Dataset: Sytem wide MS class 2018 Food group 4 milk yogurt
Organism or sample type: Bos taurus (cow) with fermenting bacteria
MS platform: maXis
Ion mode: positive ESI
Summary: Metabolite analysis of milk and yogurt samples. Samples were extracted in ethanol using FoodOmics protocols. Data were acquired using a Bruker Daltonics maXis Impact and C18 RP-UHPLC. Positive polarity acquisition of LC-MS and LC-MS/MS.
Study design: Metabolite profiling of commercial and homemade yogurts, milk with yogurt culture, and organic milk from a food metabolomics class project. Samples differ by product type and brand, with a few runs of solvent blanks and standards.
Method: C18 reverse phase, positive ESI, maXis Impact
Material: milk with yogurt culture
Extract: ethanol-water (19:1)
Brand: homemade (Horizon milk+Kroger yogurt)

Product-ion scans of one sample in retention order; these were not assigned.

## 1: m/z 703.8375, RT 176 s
m/z	intensity
155.0801	15
159.0742	9
172.1099	17
187.0697	11
212.1054	13
217.1185	11
226.1194	12
258.1096	8
269.1238	11
294.1634	10
301.1175	8
311.1838	10
312.1691	16
340.1605	18
341.1542	8
372.1542	12
398.1668	7
406.2076	8
411.1979	8
518.2647	23
518.7680	10
526.2286	8
527.2915	100
528.2992	27
597.2586	20
644.0093	15
695.3248	7
703.8390	10

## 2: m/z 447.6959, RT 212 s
m/z	intensity
86.0941	7
129.0986	13
136.0761	7
141.1007	8
186.1255	7
254.0965	100
268.0940	65
277.1000	8
311.1403	7
317.1500	6
324.1424	16
334.1440	9
355.0951	6
360.1762	9
360.6700	13
367.1286	7
374.6651	5
375.1654	6
381.1458	7
381.6661	7
383.1759	26
383.6736	8
406.1398	14
407.1367	6
424.1504	30
425.1522	7
442.1628	7
447.6950	40

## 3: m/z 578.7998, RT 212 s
m/z	intensity
84.0796	10
86.0949	43
87.0987	8
128.1048	10
129.1002	10
130.0799	8
136.0743	20
147.1098	18
148.0607	10
173.1271	100
174.1294	26
175.1334	8
198.0869	10
201.1224	14
211.1427	8
212.1024	20
226.0808	21
237.1220	15
310.1040	8
310.1758	20
325.1853	11
327.1299	8
355.1207	10
389.1753	8
396.7084	9
397.2095	16
411.2237	16
438.1587	9

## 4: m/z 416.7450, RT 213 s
m/z	intensity
70.0641	13
84.0793	7
86.0948	48
101.0690	7
115.0841	30
129.0995	15
130.0839	20
136.0731	42
147.1104	32
157.1309	59
158.1331	4
185.1256	5
198.1209	39
202.0831	10
219.1092	5
226.1155	100
227.1185	12
246.1199	14
247.1044	25
249.1561	12
260.1930	18
264.1307	25
274.1155	7
292.1249	9
324.6858	10
389.1777	31
390.1796	8
405.2089	5

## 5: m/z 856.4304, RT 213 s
m/z	intensity
155.0789	5
186.1211	8
214.1158	6
247.1250	3
256.1263	4
284.1204	53
285.1242	7
300.1518	3
369.2086	18
370.2115	5
397.2032	47
398.2054	12
399.2131	3
468.2747	5
478.2612	2
496.2699	24
497.2314	6
497.2712	7
610.3113	12
611.3123	4
625.3105	3
643.3212	100
644.3250	38
645.3278	8
709.3786	7
710.3804	4
742.3901	2
856.4296	24

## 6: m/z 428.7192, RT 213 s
m/z	intensity
70.0639	4
72.0778	5
84.0421	6
86.0953	4
102.0535	8
124.0740	3
127.0834	24
130.0478	11
141.0993	24
148.0568	23
155.0792	72
156.0819	5
169.0940	13
186.1203	49
187.0690	4
197.1259	4
214.1148	4
247.1237	4
256.1251	19
257.1289	4
266.1132	4
284.1209	100
285.1235	16
300.1517	4
369.2090	12
370.2150	4
397.2023	15
398.2057	4

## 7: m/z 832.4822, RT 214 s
m/z	intensity
115.0822	2
129.0962	2
147.1108	4
157.1293	3
198.1220	4
226.1152	30
227.1217	3
260.1906	3
292.1263	2
361.1846	7
389.1778	30
390.1792	7
410.2348	6
411.2348	2
423.2549	15
424.2602	4
460.2106	2
474.2698	4
502.2595	12
503.2623	4
545.2976	3
573.2947	10
574.2996	2
648.3638	51
649.3658	21
650.3717	4
686.3762	3
832.4828	100

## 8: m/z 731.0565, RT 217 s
m/z	intensity
129.1033	8
130.0502	7
147.0756	15
169.1321	10
216.0945	7
216.1337	12
227.1005	5
244.1287	100
245.1359	13
354.2102	8
424.7248	6
425.2529	6
496.3304	5
504.2571	6
505.2478	6
514.2847	10
608.3017	7
643.3736	7
659.3585	6
686.8818	5
720.9107	11
721.9133	8

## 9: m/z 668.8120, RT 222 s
m/z	intensity
70.0658	5
183.1464	5
197.1257	14
212.1016	8
215.1390	71
216.1396	12
225.1216	10
243.1333	58
244.1367	8
288.2016	10
324.1860	6
342.2034	9
417.2443	9
441.6700	10
442.1715	7
449.2265	21
449.7222	11
489.7058	7
490.2123	5
498.2126	100
498.7130	33
499.2305	9
546.2991	7
547.7456	19
548.2523	10
617.3268	7
618.3241	6
622.0314	20

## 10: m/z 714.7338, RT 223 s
m/z	intensity
129.1024	5
130.0492	15
147.0744	18
169.1337	9
196.1299	4
197.1294	5
216.1355	6
226.1167	9
227.1032	8
230.1361	6
233.1295	6
244.1285	100
245.1326	16
261.1243	7
309.1487	4
354.2085	10
407.1888	4
407.2405	6
425.2448	6
481.2769	5
504.2410	4
514.2838	6
514.7786	5
524.3187	12
525.3240	6
621.3703	4
703.0596	4
703.4032	4

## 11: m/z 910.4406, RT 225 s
m/z	intensity
169.1299	9
197.1271	17
231.1709	8
328.2235	100
329.2250	21
370.1445	15
372.1596	9
400.1514	22
401.1554	7
418.1598	9
457.2669	23
499.1813	38
500.1806	9
511.1837	23
529.1937	56
530.1971	25
547.2016	17
583.2241	8
725.3189	8
748.3887	11
826.3963	24
838.3956	12
839.3934	11
856.4084	44
857.4103	30
858.4117	9
892.4246	9
910.4385	16

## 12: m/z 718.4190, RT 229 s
m/z	intensity
70.0657	5
147.0752	22
169.1336	38
185.1649	20
197.1288	16
198.1297	5
213.1590	10
226.1175	7
227.1147	4
244.1290	100
245.1331	16
299.2083	4
310.2141	17
354.2172	19
407.2012	6
425.2545	10
426.2569	7
504.2443	9
505.2487	4
506.2471	4
514.2799	23
514.7888	16
524.3167	13
525.3239	6
612.3380	11
612.8384	8
621.3693	9
622.3814	8
